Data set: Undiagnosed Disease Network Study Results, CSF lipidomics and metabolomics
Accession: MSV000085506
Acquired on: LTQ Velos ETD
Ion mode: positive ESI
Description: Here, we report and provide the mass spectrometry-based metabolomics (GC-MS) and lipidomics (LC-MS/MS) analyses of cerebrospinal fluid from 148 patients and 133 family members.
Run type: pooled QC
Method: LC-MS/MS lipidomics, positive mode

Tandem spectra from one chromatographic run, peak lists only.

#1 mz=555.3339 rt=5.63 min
<peaks>
mz 186.1749 | h 20
mz 319.0055 | h 22
mz 322.8536 | h 16
mz 379.0190 | h 30
mz 391.1581 | h 21
mz 407.3627 | h 19
mz 421.8695 | h 22
mz 432.9721 | h 21
mz 449.2950 | h 47
mz 450.1769 | h 24
mz 451.2963 | h 32
mz 487.3775 | h 53
mz 493.7794 | h 52
mz 494.4148 | h 21
mz 495.1529 | h 41
mz 497.2551 | h 23
mz 499.2507 | h 31
mz 501.4314 | h 20
mz 511.5177 | h 45
mz 512.7273 | h 30
mz 525.4639 | h 26
mz 531.4210 | h 26
mz 536.4811 | h 35
mz 537.5551 | h 100
mz 538.4325 | h 39
mz 539.2112 | h 25
mz 546.3147 | h 42
mz 546.9576 | h 64
</peaks>

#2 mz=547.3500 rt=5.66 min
<peaks>
mz 237.2609 | h 6
mz 278.7482 | h 5
mz 280.2675 | h 4
mz 317.1604 | h 3
mz 331.1497 | h 6
mz 336.2769 | h 3
mz 341.2119 | h 4
mz 389.0695 | h 6
mz 431.2700 | h 4
mz 433.3562 | h 4
mz 441.3056 | h 3
mz 455.3924 | h 3
mz 475.1759 | h 21
mz 475.8196 | h 3
mz 487.2384 | h 100
mz 488.3136 | h 36
mz 490.2440 | h 6
mz 491.2151 | h 6
mz 494.3849 | h 4
mz 499.4294 | h 4
mz 504.5621 | h 3
mz 529.3466 | h 81
mz 530.4462 | h 82
mz 538.2485 | h 67
mz 538.9490 | h 12
</peaks>

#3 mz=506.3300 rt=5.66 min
<peaks>
mz 321.1167 | h 4
mz 375.1702 | h 10
mz 376.1756 | h 63
mz 377.1779 | h 100
mz 432.2372 | h 33
mz 433.2410 | h 96
mz 450.1791 | h 6
mz 454.9455 | h 3
mz 489.3033 | h 55
</peaks>

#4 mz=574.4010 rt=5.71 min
<peaks>
mz 316.0331 | h 16
mz 381.2934 | h 23
mz 415.0691 | h 19
mz 418.2621 | h 20
mz 422.6685 | h 24
mz 437.4054 | h 17
mz 444.2152 | h 14
mz 445.1092 | h 16
mz 455.7039 | h 30
mz 471.1898 | h 19
mz 483.1139 | h 20
mz 486.6549 | h 11
mz 487.4608 | h 63
mz 488.4821 | h 85
mz 496.4163 | h 18
mz 499.3768 | h 38
mz 500.2947 | h 19
mz 502.6057 | h 22
mz 505.4457 | h 57
mz 513.4452 | h 11
mz 514.1030 | h 15
mz 524.9618 | h 69
mz 547.9847 | h 23
mz 549.7199 | h 38
mz 556.3422 | h 60
mz 557.3303 | h 100
mz 565.1178 | h 18
mz 565.9713 | h 57
</peaks>

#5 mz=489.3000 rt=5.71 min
<peaks>
mz 263.0367 | h 3
mz 320.1117 | h 12
mz 321.1149 | h 11
mz 375.1783 | h 7
mz 376.1754 | h 60
mz 377.1784 | h 100
mz 433.1537 | h 4
mz 433.2407 | h 17
</peaks>

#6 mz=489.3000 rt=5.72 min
<peaks>
mz 376.1852 | h 7
mz 377.1718 | h 11
mz 431.3154 | h 3
mz 432.2862 | h 38
mz 433.2468 | h 100
</peaks>

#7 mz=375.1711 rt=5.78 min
<peaks>
mz 263.0468 | h 47
mz 319.1093 | h 100
mz 375.1722 | h 60
</peaks>

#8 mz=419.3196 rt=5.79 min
<peaks>
mz 163.0977 | h 5
mz 191.1023 | h 14
mz 192.0837 | h 13
mz 208.1522 | h 10
mz 209.0901 | h 100
mz 372.2899 | h 8
mz 373.2890 | h 11
mz 400.2897 | h 17
mz 401.2803 | h 25
</peaks>

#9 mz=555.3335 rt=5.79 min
<peaks>
mz 179.0665 | h 11
mz 186.0162 | h 19
mz 259.2295 | h 11
mz 321.1019 | h 15
mz 345.9140 | h 10
mz 348.7635 | h 11
mz 372.0116 | h 18
mz 378.0565 | h 16
mz 396.3405 | h 12
mz 407.4862 | h 11
mz 433.4025 | h 9
mz 439.3184 | h 12
mz 468.3309 | h 10
mz 471.2356 | h 13
mz 473.2179 | h 14
mz 481.2877 | h 14
mz 487.1455 | h 89
mz 495.5611 | h 14
mz 499.2418 | h 24
mz 501.4984 | h 11
mz 512.2283 | h 12
mz 516.6263 | h 21
mz 519.3770 | h 31
mz 523.3777 | h 16
mz 534.3753 | h 22
mz 537.3000 | h 100
mz 538.2621 | h 56
mz 546.4473 | h 9
</peaks>

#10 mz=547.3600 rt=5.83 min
<peaks>
mz 475.5023 | h 8
mz 487.2463 | h 30
mz 488.3282 | h 12
mz 529.2678 | h 13
mz 530.2990 | h 11
mz 538.2186 | h 100
mz 538.8490 | h 21
</peaks>

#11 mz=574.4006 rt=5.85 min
<peaks>
mz 261.7918 | h 4
mz 288.2453 | h 9
mz 294.0906 | h 4
mz 311.0442 | h 7
mz 479.7727 | h 8
mz 484.3238 | h 3
mz 486.3722 | h 14
mz 487.3049 | h 31
mz 488.2001 | h 90
mz 495.2564 | h 11
mz 497.3336 | h 19
mz 518.2014 | h 6
mz 533.3414 | h 4
mz 539.5956 | h 18
mz 542.3516 | h 8
mz 546.2427 | h 8
mz 555.4653 | h 8
mz 556.6344 | h 100
mz 557.4919 | h 39
mz 558.1182 | h 4
mz 564.8694 | h 74
</peaks>

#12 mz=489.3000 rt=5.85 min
<peaks>
mz 95.9781 | h 5
mz 141.9402 | h 6
mz 160.9832 | h 5
mz 169.0304 | h 6
mz 222.8515 | h 6
mz 303.1989 | h 6
mz 320.1125 | h 21
mz 321.1160 | h 12
mz 351.7968 | h 7
mz 375.1592 | h 11
mz 376.1756 | h 49
mz 377.1784 | h 100
mz 431.2206 | h 10
mz 432.2310 | h 6
mz 433.2382 | h 19
mz 446.3978 | h 5
</peaks>
